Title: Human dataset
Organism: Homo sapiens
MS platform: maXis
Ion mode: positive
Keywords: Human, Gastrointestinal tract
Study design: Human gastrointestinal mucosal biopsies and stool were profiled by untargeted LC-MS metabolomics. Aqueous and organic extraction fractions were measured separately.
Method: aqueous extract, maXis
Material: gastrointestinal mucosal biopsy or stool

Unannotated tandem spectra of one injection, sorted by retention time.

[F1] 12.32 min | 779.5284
133.086, 5%; 184.073, 100%; 185.077, 7%; 187.108, 6%;
286.060, 4%; 306.848, 3%; 342.210, 3%; 357.281, 3%;
375.238, 4%; 382.290, 4%; 426.230, 3%; 447.247, 4%;
452.243, 7%; 466.312, 3%; 480.274, 6%; 481.355, 5%;
485.343, 3%; 776.236, 4%; 777.006, 4%; 777.524, 4%;
777.570, 4%; 779.527, 58%

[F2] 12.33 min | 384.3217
105.071, 9%; 118.088, 9%; 135.046, 14%; 153.130, 9%;
158.975, 12%; 164.107, 9%; 171.012, 8%; 188.004, 9%;
189.008, 11%; 205.009, 9%; 213.040, 12%; 213.061, 10%;
215.114, 8%; 226.133, 8%; 278.107, 8%; 308.122, 8%;
312.181, 9%; 321.215, 9%; 337.200, 9%; 357.229, 8%;
382.309, 10%; 384.322, 100%

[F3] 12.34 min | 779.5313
117.092, 5%; 125.001, 6%; 157.126, 5%; 175.133, 6%;
184.073, 100%; 185.077, 7%; 210.217, 4%; 261.155, 5%;
266.280, 4%; 300.132, 4%; 382.307, 4%; 384.321, 5%;
430.254, 5%; 464.278, 7%; 491.315, 4%; 621.400, 4%;
681.457, 4%; 738.427, 4%; 775.494, 5%; 776.529, 5%;
777.486, 4%; 779.526, 67%

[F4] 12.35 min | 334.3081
91.054, 16%; 93.073, 19%; 98.976, 15%; 111.122, 15%;
123.088, 18%; 124.077, 18%; 141.113, 15%; 149.091, 15%;
152.061, 16%; 152.104, 27%; 163.101, 14%; 181.145, 15%;
216.095, 15%; 255.861, 15%; 272.871, 16%; 273.703, 14%;
278.254, 22%; 280.259, 33%; 312.198, 16%; 322.225, 18%;
332.287, 26%; 334.305, 100%

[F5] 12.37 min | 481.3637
91.058, 3%; 107.089, 3%; 111.098, 3%; 135.119, 3%;
139.066, 3%; 149.093, 3%; 150.091, 3%; 166.166, 3%;
169.113, 3%; 185.047, 3%; 189.092, 3%; 224.923, 3%;
321.187, 3%; 333.955, 3%; 357.242, 3%; 385.061, 3%;
397.220, 3%; 420.232, 3%; 420.293, 3%; 440.385, 3%;
479.363, 7%; 481.364, 100%

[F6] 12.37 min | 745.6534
117.091, 18%; 151.072, 13%; 157.103, 22%; 175.129, 25%;
177.115, 12%; 186.124, 13%; 215.140, 11%; 233.175, 11%;
279.226, 13%; 331.214, 14%; 382.300, 11%; 384.322, 100%;
385.329, 16%; 389.246, 26%; 390.249, 12%; 447.289, 18%;
505.339, 22%; 563.373, 18%; 621.414, 23%; 679.457, 10%;
737.492, 18%; 743.503, 20%

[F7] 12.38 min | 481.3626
109.061, 2%; 133.125, 2%; 149.132, 2%; 153.127, 2%;
165.097, 2%; 189.122, 2%; 200.155, 2%; 212.094, 2%;
212.962, 2%; 232.146, 3%; 245.193, 3%; 260.174, 3%;
274.959, 3%; 293.199, 3%; 321.213, 4%; 367.181, 3%;
384.331, 2%; 412.245, 3%; 425.264, 2%; 479.352, 4%;
479.403, 3%; 481.363, 100%

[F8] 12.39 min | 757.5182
115.078, 4%; 123.121, 3%; 175.135, 4%; 184.074, 6%;
233.176, 4%; 279.233, 4%; 299.255, 6%; 303.264, 4%;
364.319, 12%; 389.245, 3%; 421.330, 7%; 460.276, 3%;
461.263, 3%; 482.288, 4%; 505.345, 4%; 505.380, 3%;
693.555, 3%; 740.550, 3%; 754.561, 7%; 755.555, 4%;
755.990, 4%; 757.515, 100%

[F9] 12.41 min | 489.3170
91.058, 7%; 141.064, 8%; 149.137, 12%; 173.094, 8%;
174.116, 7%; 175.145, 8%; 205.191, 8%; 219.219, 8%;
235.167, 7%; 251.191, 7%; 265.180, 11%; 364.284, 8%;
389.204, 7%; 409.331, 7%; 429.293, 37%; 430.293, 23%;
430.322, 11%; 431.298, 9%; 473.447, 8%; 486.353, 12%;
487.372, 10%; 489.316, 100%

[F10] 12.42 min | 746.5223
117.092, 38%; 175.133, 56%; 186.123, 35%; 233.172, 37%;
313.197, 36%; 331.209, 21%; 338.307, 33%; 389.248, 62%;
445.268, 20%; 447.292, 54%; 448.294, 33%; 503.312, 25%;
505.333, 39%; 506.337, 24%; 561.359, 22%; 563.372, 100%;
565.375, 22%; 621.417, 41%; 622.433, 23%; 679.461, 44%;
680.475, 20%; 743.510, 20%

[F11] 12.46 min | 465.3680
60.081, 5%; 133.100, 5%; 141.894, 6%; 156.077, 5%;
165.090, 6%; 165.970, 5%; 187.034, 6%; 201.128, 5%;
241.162, 5%; 259.177, 6%; 271.197, 5%; 294.306, 6%;
306.161, 6%; 322.231, 6%; 339.214, 7%; 341.213, 6%;
359.208, 6%; 436.359, 7%; 443.150, 6%; 463.298, 15%;
463.348, 9%; 465.369, 100%

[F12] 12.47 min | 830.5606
97.064, 7%; 117.090, 6%; 175.131, 4%; 184.072, 5%;
192.120, 5%; 218.039, 5%; 225.104, 4%; 261.222, 4%;
272.187, 5%; 340.203, 5%; 387.267, 5%; 465.361, 11%;
466.370, 6%; 468.351, 6%; 556.826, 5%; 565.888, 5%;
566.542, 6%; 567.554, 6%; 651.420, 5%; 710.477, 5%;
827.593, 10%; 830.558, 100%

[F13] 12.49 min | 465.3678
124.123, 9%; 128.108, 8%; 133.095, 8%; 151.122, 8%;
152.078, 8%; 165.088, 12%; 173.020, 9%; 180.987, 8%;
204.147, 8%; 212.048, 8%; 215.181, 8%; 229.087, 8%;
315.190, 9%; 323.216, 8%; 324.179, 8%; 395.238, 9%;
405.328, 7%; 448.040, 8%; 451.290, 8%; 463.302, 16%;
463.355, 14%; 465.366, 100%

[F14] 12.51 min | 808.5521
142.935, 6%; 157.122, 8%; 175.132, 7%; 186.121, 11%;
206.137, 9%; 221.152, 7%; 233.165, 9%; 297.239, 6%;
301.161, 6%; 371.207, 6%; 429.276, 6%; 463.353, 8%;
491.314, 6%; 505.294, 6%; 529.308, 6%; 552.531, 9%;
563.390, 9%; 618.902, 6%; 704.030, 6%; 806.546, 8%;
806.583, 6%; 808.551, 100%

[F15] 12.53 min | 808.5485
108.084, 4%; 127.099, 4%; 175.136, 5%; 180.095, 4%;
184.070, 4%; 185.163, 4%; 203.179, 5%; 215.183, 5%;
272.217, 3%; 297.133, 4%; 300.136, 4%; 357.278, 4%;
389.249, 4%; 424.067, 4%; 447.302, 5%; 544.316, 4%;
552.523, 12%; 568.832, 4%; 665.444, 4%; 796.348, 4%;
805.539, 5%; 808.550, 100%

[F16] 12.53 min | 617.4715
177.108, 10%; 317.208, 11%; 319.222, 12%; 321.238, 12%;
331.957, 10%; 335.220, 21%; 337.181, 13%; 337.234, 30%;
338.240, 17%; 339.245, 24%; 361.222, 11%; 373.965, 11%;
393.969, 10%; 415.974, 12%; 476.016, 10%; 477.987, 16%;
540.003, 48%; 558.017, 20%; 615.075, 11%; 615.456, 48%;
615.899, 10%; 617.474, 100%

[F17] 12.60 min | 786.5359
108.087, 4%; 134.099, 4%; 137.104, 6%; 148.005, 7%;
175.136, 4%; 184.077, 7%; 235.075, 3%; 324.132, 3%;
447.287, 4%; 461.278, 3%; 471.287, 5%; 484.337, 4%;
486.256, 4%; 488.280, 5%; 489.289, 3%; 502.254, 10%;
503.262, 4%; 660.490, 3%; 783.508, 4%; 783.584, 5%;
784.915, 4%; 786.534, 100%

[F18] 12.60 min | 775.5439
117.091, 65%; 157.102, 28%; 175.133, 56%; 184.073, 35%;
186.123, 65%; 233.178, 27%; 313.195, 47%; 331.210, 30%;
364.314, 22%; 389.245, 62%; 390.248, 24%; 447.293, 55%;
503.322, 26%; 505.333, 100%; 507.337, 24%; 563.368, 57%;
621.420, 62%; 679.455, 38%; 681.442, 24%; 737.504, 40%;
772.518, 22%; 773.498, 22%

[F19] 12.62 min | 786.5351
117.091, 4%; 133.104, 2%; 148.003, 3%; 175.128, 2%;
184.070, 4%; 215.157, 3%; 291.213, 2%; 364.320, 2%;
423.326, 2%; 447.293, 4%; 486.254, 4%; 488.276, 6%;
489.276, 2%; 502.253, 2%; 503.260, 3%; 505.337, 2%;
561.357, 2%; 563.375, 3%; 623.415, 2%; 737.489, 2%;
783.518, 3%; 786.535, 100%

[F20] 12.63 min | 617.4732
148.123, 9%; 321.239, 19%; 333.202, 12%; 335.218, 35%;
336.220, 13%; 337.233, 10%; 339.247, 28%; 340.254, 15%;
351.955, 11%; 393.963, 18%; 415.969, 14%; 455.988, 27%;
457.986, 10%; 475.982, 19%; 477.991, 34%; 540.005, 68%;
558.013, 27%; 614.424, 10%; 614.444, 9%; 615.396, 10%;
615.448, 38%; 617.472, 100%

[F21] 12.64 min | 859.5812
108.088, 3%; 117.091, 4%; 123.121, 4%; 132.103, 3%;
137.105, 6%; 157.123, 7%; 175.132, 4%; 189.107, 4%;
209.151, 3%; 265.125, 3%; 287.145, 3%; 361.218, 4%;
390.245, 5%; 477.303, 4%; 535.267, 3%; 597.491, 7%;
634.917, 4%; 648.397, 3%; 796.140, 3%; 834.883, 4%;
857.608, 4%; 859.582, 100%

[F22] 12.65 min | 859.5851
157.122, 4%; 175.127, 5%; 186.104, 3%; 188.096, 4%;
215.159, 4%; 293.198, 4%; 339.284, 5%; 435.339, 4%;
448.289, 4%; 483.376, 4%; 506.186, 4%; 520.500, 4%;
532.159, 4%; 535.258, 4%; 535.333, 5%; 621.416, 4%;
694.525, 4%; 834.542, 4%; 856.600, 6%; 857.334, 4%;
857.578, 4%; 859.584, 100%

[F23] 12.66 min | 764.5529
107.087, 11%; 108.086, 24%; 115.075, 15%; 117.092, 19%;
126.023, 23%; 157.120, 20%; 159.139, 11%; 166.128, 17%;
175.130, 40%; 184.074, 11%; 195.143, 16%; 339.256, 11%;
340.272, 11%; 341.280, 35%; 342.279, 17%; 357.278, 44%;
373.268, 10%; 464.282, 24%; 465.276, 13%; 466.297, 100%;
467.301, 34%; 468.295, 10%

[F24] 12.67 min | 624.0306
331.953, 1%; 351.960, 1%; 393.971, 3%; 413.974, 2%;
415.972, 2%; 455.986, 2%; 475.991, 3%; 477.989, 5%;
540.005, 12%; 541.005, 2%; 558.014, 5%; 622.028, 100%;
624.034, 3%

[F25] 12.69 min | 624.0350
331.952, 1%; 351.958, 1%; 393.968, 3%; 413.975, 1%;
415.970, 2%; 455.987, 4%; 475.993, 3%; 477.989, 4%;
540.004, 13%; 540.998, 2%; 558.016, 4%; 622.029, 100%;
624.030, 4%

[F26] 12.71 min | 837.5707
108.082, 3%; 115.073, 8%; 145.106, 4%; 175.130, 10%;
184.075, 4%; 324.713, 4%; 359.259, 4%; 465.354, 4%;
621.416, 6%; 723.455, 4%; 736.443, 4%; 758.035, 4%;
833.547, 4%; 834.220, 7%; 834.280, 4%; 834.541, 9%;
834.877, 11%; 835.209, 5%; 835.563, 8%; 835.876, 6%;
836.029, 8%; 837.572, 100%

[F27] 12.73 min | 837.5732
117.089, 3%; 233.172, 4%; 244.163, 3%; 255.203, 3%;
291.212, 3%; 389.247, 3%; 391.201, 3%; 413.268, 3%;
505.353, 3%; 576.887, 3%; 592.910, 3%; 664.423, 3%;
781.522, 3%; 833.585, 3%; 834.216, 6%; 834.531, 5%;
834.774, 3%; 834.864, 9%; 835.217, 4%; 835.588, 5%;
835.892, 4%; 837.570, 100%

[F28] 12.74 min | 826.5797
117.091, 50%; 157.104, 59%; 157.119, 52%; 175.130, 83%;
176.131, 33%; 219.161, 40%; 233.175, 35%; 317.199, 25%;
371.243, 48%; 375.238, 37%; 389.252, 45%; 447.291, 27%;
503.311, 26%; 506.336, 26%; 549.356, 37%; 566.548, 100%;
567.559, 28%; 607.399, 56%; 665.439, 35%; 680.470, 27%;
723.485, 39%; 782.506, 28%

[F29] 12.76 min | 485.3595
98.995, 2%; 119.082, 2%; 121.102, 2%; 162.091, 2%;
162.961, 2%; 180.067, 2%; 216.060, 2%; 244.997, 2%;
249.073, 2%; 252.201, 2%; 292.973, 2%; 295.181, 2%;
298.064, 2%; 309.199, 2%; 366.117, 2%; 370.318, 2%;
443.846, 2%; 469.351, 2%; 470.321, 2%; 482.361, 3%;
483.376, 19%; 485.357, 100%

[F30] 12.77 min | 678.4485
120.042, 7%; 121.098, 10%; 123.115, 9%; 133.088, 7%;
147.119, 10%; 159.115, 7%; 189.164, 11%; 203.175, 8%;
233.178, 6%; 264.267, 11%; 267.215, 7%; 321.251, 6%;
357.275, 31%; 358.278, 21%; 405.348, 9%; 438.281, 6%;
508.505, 21%; 509.520, 6%; 527.384, 9%; 675.513, 10%;
676.447, 10%; 678.446, 100%
